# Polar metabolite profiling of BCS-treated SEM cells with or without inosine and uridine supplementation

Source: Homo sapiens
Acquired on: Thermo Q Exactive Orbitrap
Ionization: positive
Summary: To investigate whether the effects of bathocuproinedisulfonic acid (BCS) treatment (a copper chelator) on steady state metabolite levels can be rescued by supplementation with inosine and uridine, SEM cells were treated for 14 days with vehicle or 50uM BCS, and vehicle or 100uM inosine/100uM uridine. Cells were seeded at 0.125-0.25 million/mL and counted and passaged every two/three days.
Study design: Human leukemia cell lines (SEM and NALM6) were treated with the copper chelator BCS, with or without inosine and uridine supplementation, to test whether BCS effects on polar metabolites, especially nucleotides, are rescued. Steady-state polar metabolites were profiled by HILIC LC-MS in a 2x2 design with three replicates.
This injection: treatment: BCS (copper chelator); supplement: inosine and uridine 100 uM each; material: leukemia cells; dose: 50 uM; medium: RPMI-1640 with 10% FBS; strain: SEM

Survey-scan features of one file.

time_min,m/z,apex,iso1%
8.10,190.118,2.0e5,-
8.10,736.099,1.7e5,-
8.10,626.977,1.7e5,-
8.10,267.090,1.6e5,-
8.10,335.060,1.2e5,-
8.11,523.048,7.5e5,-
8.11,130.042,5.3e5,-
8.11,130.059,5.1e5,-
8.11,147.066,4.8e5,-
8.11,147.088,4.6e5,-
8.11,459.073,4.2e5,-
8.11,273.018,3.8e5,-
8.11,85.052,3.5e5,-
8.11,130.063,2.8e5,-
8.11,147.063,2.8e5,-
8.11,147.056,2.8e5,-
8.11,253.032,2.3e5,-
8.11,214.995,2.3e5,-
8.11,200.068,1.7e5,-
8.11,444.331,1.6e5,-
8.11,124.039,1.5e5,-
8.11,751.092,1.5e5,-
8.11,160.060,1.5e5,-
8.13,165.087,7.6e5,-
8.13,398.032,7.0e5,-
8.13,232.081,5.2e5,-
8.13,231.097,5.2e5,-
8.13,230.027,5.0e5,-
8.13,173.056,4.5e5,-
8.13,149.083,3.9e5,-
8.13,185.056,3.7e5,-
8.13,143.049,3.0e5,-
8.13,288.069,2.9e5,-
8.13,611.085,2.9e5,-
8.13,387.053,2.8e5,-
8.13,285.057,2.6e5,-
8.13,242.064,2.6e5,-
8.13,167.081,2.3e5,-
8.13,449.050,2.2e5,-
8.13,389.011,1.9e5,-
